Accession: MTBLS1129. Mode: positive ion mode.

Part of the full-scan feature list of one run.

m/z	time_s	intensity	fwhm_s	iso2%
733.663	204	6.5e3	2	-
828.927	204	5.9e3	3	-
688.566	204	4.8e3	3	-
270.181	204	4.6e3	2	-
553.125	204	3.6e3	2	-
660.552	204	3.5e3	3	-
553.294	204	3.3e3	2	-
838.665	204	3.0e3	3	-
981.190	204	3.0e3	3	-
700.040	204	3.0e3	2	-
825.684	204	2.9e3	2	-
664.361	204	2.9e3	3	-
787.167	204	7.5e3	3	-
688.363	204	4.5e3	3	-
830.451	204	3.8e3	4	-
785.016	204	3.1e3	2	-
660.346	204	2.9e3	3	-
613.090	205	9.7e3	3	-
733.914	205	8.2e3	3	-
992.890	205	4.5e3	3	-
654.014	205	4.4e3	2	-
784.609	205	4.3e3	3	-
784.815	205	4.2e3	2	-
603.531	205	3.7e3	3	-
992.219	205	3.4e3	3	-
760.581	205	3.3e3	14	-
744.673	205	1.6e4	3	-
744.923	205	1.3e4	3	-
744.421	205	8.7e3	3	-
732.391	205	7.9e3	2	-
612.839	205	7.3e3	3	-
754.161	205	4.7e3	3	-
732.141	205	4.6e3	3	-
753.903	205	3.8e3	2	-
751.673	205	3.7e3	2	-
732.902	205	3.7e3	3	-
751.924	205	3.5e3	3	-
203.063	206	1.1e4	3	-
614.577	206	5.6e3	3	-
614.330	206	3.4e3	3	-
764.650	206	3.4e3	3	-
805.386	206	1.2e4	3	-
805.587	206	1.0e4	2	-
272.936	206	1.0e4	3	-
805.787	206	6.7e3	3	-
678.692	206	5.9e3	3	-
678.523	206	4.7e3	3	-
805.994	206	3.8e3	2	-
679.024	206	2.9e3	3	-
581.879	206	2.9e3	3	-
805.185	207	8.8e3	3	-
805.797	207	6.2e3	2	-
282.907	207	4.4e3	8	-
804.982	207	4.4e3	3	-
758.992	207	8.6e3	3	-
759.396	207	7.7e3	3	-
632.830	207	7.0e3	3	-
688.169	207	5.7e3	3	-
759.588	207	5.7e3	4	-
687.969	207	5.5e3	3	-
859.706	207	5.2e3	3	-
687.766	207	3.2e3	2	-
948.484	207	3.1e3	2	-
859.457	207	2.9e3	3	-
759.193	207	9.3e3	3	-
632.662	207	7.6e3	3	-
758.791	207	4.5e3	3	-
632.496	207	3.6e3	3	-
948.734	207	3.4e3	3	-
186.036	207	3.3e3	222	-
752.909	207	3.2e3	2	-
633.164	207	3.1e3	3	-
185.022	208	8.7e3	92	-
638.014	208	3.1e3	2	-
725.172	208	2.9e3	2	-
727.883	208	3.7e3	3	-
728.137	208	3.1e3	2	-
760.410	209	1.6e4	3	-
770.148	209	4.3e3	2	-
770.396	209	3.9e3	3	-
563.118	209	3.8e3	2	-
616.520	209	3.3e3	2	-
563.318	209	3.2e3	2	-
229.139	209	4.2e3	7	-
562.915	209	3.3e3	3	-
619.339	209	3.0e3	2	-
304.247	209	1.2e4	3	-
654.860	210	8.5e3	3	-
257.979	210	8.1e3	10	-
826.076	210	4.5e3	2	-
610.574	210	1.8e4	3	-
610.324	210	1.4e4	3	-
620.063	210	8.0e3	3	-
611.078	210	6.5e3	3	-
619.808	210	4.9e3	3	-
605.820	210	4.3e3	3	-
219.899	210	3.1e3	4	-
820.753	210	3.0e3	3	-
813.425	210	1.6e4	3	-
331.209	210	9.9e3	4	-
606.070	210	5.0e3	3	-
779.749	210	2.9e3	2	-
98.984	211	5.5e3	3	-
692.853	211	3.4e3	3	-
183.078	211	3.3e3	3	-
231.907	211	9.2e3	65	-
100.113	211	5.4e3	2	-
655.580	211	1.2e4	3	-
655.328	211	9.1e3	2	-
873.432	211	5.9e3	3	-
524.868	211	5.9e3	3	-
282.907	211	4.3e3	4	-
868.113	211	3.6e3	3	-
780.073	211	3.5e3	3	-
435.216	211	3.4e3	3	-
652.327	211	3.4e3	3	-
524.666	212	6.8e3	3	-
641.589	212	4.8e3	3	-
524.464	212	4.7e3	3	-
827.442	212	4.4e3	3	-
641.338	212	3.9e3	3	-
525.069	212	2.9e3	3	-
620.830	212	8.2e3	3	-
621.082	212	6.6e3	3	-
827.769	212	3.0e3	3	-
620.582	212	5.2e3	2	-
145.001	212	2.9e3	3	-
193.130	213	6.1e3	3	-
697.365	213	2.8e3	3	-
551.786	213	8.4e3	3	-
257.975	213	8.2e3	16	-
888.481	213	8.1e3	3	-
719.376	213	3.1e3	3	-
686.359	214	1.0e4	3	-
710.982	214	9.6e3	3	-
888.724	214	9.1e3	3	-
174.185	214	7.4e3	3	-
711.387	214	6.4e3	3	-
274.965	214	3.8e3	41	-
679.174	214	1.6e4	2	-
686.162	214	1.1e4	2	-
857.452	214	1.0e4	2	-
711.182	214	9.9e3	3	-
857.698	214	9.6e3	2	-
685.961	214	5.9e3	3	-
710.782	214	5.4e3	3	-
857.199	214	4.7e3	2	-
888.222	214	4.5e3	3	-
815.190	214	4.5e3	3	-
711.586	214	4.3e3	3	-
815.438	214	4.2e3	3	-
853.706	214	4.1e3	3	-
787.169	214	3.5e3	3	-
571.970	214	3.4e3	3	-
791.740	214	3.3e3	3	-
683.168	214	3.2e3	2	-
718.769	214	3.1e3	2	-
718.575	214	2.9e3	3	-
686.564	214	7.2e3	2	-
686.764	214	4.4e3	3	-
853.462	214	4.0e3	2	-
786.917	214	3.5e3	3	-
686.365	214	1.1e4	2	-
286.200	214	5.1e3	2	-
648.353	214	5.0e3	3	-
803.578	214	2.8e3	3	-
209.202	215	3.2e3	4	-
199.188	215	4.3e3	80	-
282.903	215	4.2e3	3	-
761.164	216	9.0e3	3	-
695.881	216	3.4e3	2	-
616.521	216	2.9e3	3	-
760.659	216	2.0e4	2	-
760.409	216	1.3e4	3	-
770.144	216	5.0e3	3	-
236.999	216	3.8e3	33	-
236.168	217	6.8e3	4	-
282.907	217	4.4e3	2	-
711.138	217	4.3e3	3	-
770.395	217	4.2e3	3	-
705.332	217	3.4e3	2	-
667.370	217	3.4e3	3	-
218.974	217	3.0e3	15	-
149.059	217	1.6e4	3	-
295.049	217	4.9e3	3	-
217.104	218	1.0e4	3	-
199.130	218	6.0e3	2	-
861.427	218	7.0e3	2	-
312.150	218	3.8e3	2	-
656.059	218	2.8e3	2	-
646.575	218	2.0e4	3	-
646.325	218	1.4e4	3	-
312.154	218	4.0e3	3	-
743.404	219	4.0e3	3	-
234.203	219	4.0e3	3	-
635.340	219	3.5e3	3	-
846.446	219	3.1e3	2	-
788.680	219	1.9e4	3	-
638.937	219	4.5e3	3	-
798.168	219	3.5e3	2	-
798.919	219	3.5e3	2	-
147.035	219	3.1e3	69	-
794.426	219	3.0e3	3	-
638.736	219	2.8e3	2	-
670.860	219	8.4e3	3	-
639.137	219	3.5e3	3	-
893.805	219	3.0e3	3	-
670.607	220	4.6e3	3	-
245.914	220	3.1e3	4	-
272.933	221	1.2e4	20	-
737.402	221	1.1e4	3	-
884.478	221	1.0e4	3	-
737.236	221	8.4e3	3	-
256.954	221	4.1e3	13	-
884.675	221	1.1e4	3	-
884.878	221	1.0e4	3	-
885.083	221	6.8e3	2	-
737.070	221	3.8e3	3	-
885.277	221	3.6e3	3	-
884.280	221	3.4e3	3	-
884.682	222	1.1e4	3	-
737.735	222	5.9e3	3	-
967.116	222	4.6e3	3	-
966.914	222	3.0e3	3	-
806.097	223	6.5e3	3	-
967.315	223	4.9e3	3	-
967.513	223	3.2e3	3	-
710.026	223	3.1e3	3	-
805.929	223	3.7e3	3	-
739.399	223	3.8e3	3	-
739.601	223	3.6e3	2	-
815.035	224	3.9e3	3	-
739.199	224	3.9e3	2	-
616.165	224	3.1e3	2	-
736.198	224	6.9e3	2	-
814.837	224	5.3e3	2	-
814.637	224	4.6e3	2	-
660.082	224	4.3e3	2	-
769.923	224	3.0e3	3	-
736.600	224	3.0e3	3	-
660.365	224	2.9e3	3	-
735.999	224	6.3e3	3	-
736.400	224	5.6e3	3	-
613.497	224	3.4e3	2	-
735.797	224	3.4e3	2	-
919.742	224	3.1e3	2	-
919.993	224	3.1e3	3	-
770.089	224	2.9e3	3	-
752.658	225	2.9e3	3	-
696.747	225	3.5e3	2	-
870.678	225	3.0e3	3	-
567.026	225	2.9e3	2	-
696.943	225	7.9e3	3	-
697.142	225	7.8e3	3	-
870.926	225	6.9e3	3	-
697.345	225	6.3e3	3	-
871.176	225	6.0e3	3	-
696.739	225	3.7e3	2	-
697.546	225	3.4e3	3	-
326.084	226	1.9e4	2	29
937.203	226	1.3e4	3	-
936.951	226	1.2e4	3	-
750.366	226	8.9e3	3	-
264.121	226	7.3e3	3	-
937.704	226	6.6e3	3	-
282.903	226	4.9e3	12	-
946.440	226	3.1e3	3	-
749.964	226	1.7e4	3	-
749.765	226	1.4e4	3	-
750.166	226	1.4e4	3	-
936.701	226	5.6e3	3	-
837.451	226	4.2e3	3	-
837.660	226	3.7e3	3	-
807.818	226	2.9e3	2	-
749.562	226	6.7e3	3	-
946.695	226	4.0e3	3	-
757.356	226	3.7e3	3	-
914.094	227	1.7e4	3	-
914.295	227	1.5e4	3	-
913.890	227	1.3e4	3	-
914.494	227	1.0e4	3	-
761.584	227	8.7e3	20	-
913.692	227	5.5e3	3	-
768.234	227	3.8e3	3	-
921.682	227	3.6e3	3	-
773.164	227	3.1e3	3	-
633.664	227	2.9e3	3	-
761.745	227	1.3e4	3	-
914.695	227	5.5e3	3	-
845.454	227	4.1e3	3	-
845.202	227	3.6e3	4	-
732.553	227	3.6e3	24	-
385.146	228	8.8e3	3	-
401.116	228	2.9e3	2	-
686.375	228	2.9e3	3	-
245.914	228	2.9e3	10	-
686.976	228	4.5e3	3	-
686.574	228	6.9e3	3	-
686.774	228	5.6e3	3	-
218.151	228	5.5e3	106	-
572.315	228	4.3e3	3	-
218.974	229	3.0e3	8	-
716.567	229	3.2e3	3	-
895.449	229	2.9e3	3	-
886.217	230	7.2e3	3	-
282.907	230	4.5e3	3	-
204.174	230	3.5e3	3	-
885.966	230	6.7e3	3	-
844.251	230	4.7e3	3	-
315.177	230	4.5e3	4	-
844.452	230	4.1e3	3	-
844.052	230	3.6e3	3	-
885.716	230	3.3e3	3	-
758.567	230	1.8e4	22	-
398.760	230	5.4e3	25	-
272.933	230	1.2e4	12	-
282.903	231	4.8e3	4	-
231.907	231	6.8e3	16	-
389.252	232	3.2e3	4	-
271.913	232	3.2e3	2	-
622.741	232	2.9e3	3	-
778.425	232	2.8e3	3	-
765.610	232	4.9e3	3	-
778.174	232	3.3e3	3	-
257.975	232	7.5e3	8	-
765.811	232	4.1e3	3	-
766.014	232	3.0e3	3	-
464.058	232	2.8e3	3	-
638.180	232	2.8e3	3	-
765.408	233	4.8e3	3	-
464.051	233	3.3e3	2	-
759.571	234	8.0e3	23	-
112.978	234	1.5e4	212	-
249.918	234	2.9e3	9	-
218.974	234	2.9e3	4	-
787.607	234	2.8e3	3	-
724.391	234	4.6e3	3	-
784.581	235	6.7e3	21	-
780.549	235	3.9e3	24	-
673.100	235	3.9e3	3	-
478.327	235	3.1e3	25	-
724.142	235	3.1e3	3	-
663.613	235	7.3e3	3	-
884.144	235	6.2e3	3	-
663.360	235	5.6e3	3	-
567.302	235	4.7e3	3	-
673.349	235	3.4e3	3	-
698.880	236	1.6e4	3	-
708.618	236	9.7e3	3	-
708.368	236	6.6e3	3	-
783.429	236	5.9e3	2	-
663.354	236	5.7e3	3	-
666.108	236	4.5e3	3	-
885.148	236	3.9e3	3	-
944.146	236	3.3e3	3	-
760.582	236	1.7e4	24	-
931.502	236	1.3e4	3	-
655.356	236	1.3e4	3	-
818.942	236	1.2e4	3	-
655.754	236	7.4e3	3	-
666.359	236	6.8e3	2	-
655.158	236	6.5e3	3	-
783.420	236	6.3e3	3	-
567.097	236	5.7e3	3	-
655.954	236	4.7e3	2	-
566.896	236	3.8e3	3	-
783.171	236	3.4e3	3	-
704.624	236	3.1e3	2	-
662.945	236	3.0e3	2	-
567.495	236	2.9e3	2	-
828.433	236	2.9e3	2	-
819.190	236	1.2e4	3	-
655.556	236	1.1e4	3	-
818.689	236	6.4e3	3	-
782.564	236	4.5e3	26	-
567.293	236	4.1e3	3	-
785.587	236	3.4e3	15	-
773.671	236	2.9e3	3	-
245.914	237	3.0e3	4	-
399.769	237	5.4e3	24	-
412.777	237	3.1e3	16	-
257.975	238	6.8e3	2	-
219.896	238	3.7e3	11	-
154.004	238	3.7e3	214	-
746.149	238	3.1e3	3	-
787.606	239	3.4e3	4	-
786.598	241	8.2e3	24	-
788.613	241	2.9e3	10	-
274.968	241	2.9e3	7	-
316.055	241	1.7e4	1	-
318.877	241	1.2e4	1	-
280.099	241	9.4e3	2	-
101.949	241	8.7e3	1	-
337.204	241	5.4e3	2	-
100.112	241	5.4e3	1	-
282.903	241	5.4e3	17	-
787.609	243	3.1e3	4	-
804.947	243	1.4e4	3	-
814.683	243	4.1e3	3	-
219.899	243	3.6e3	4	-
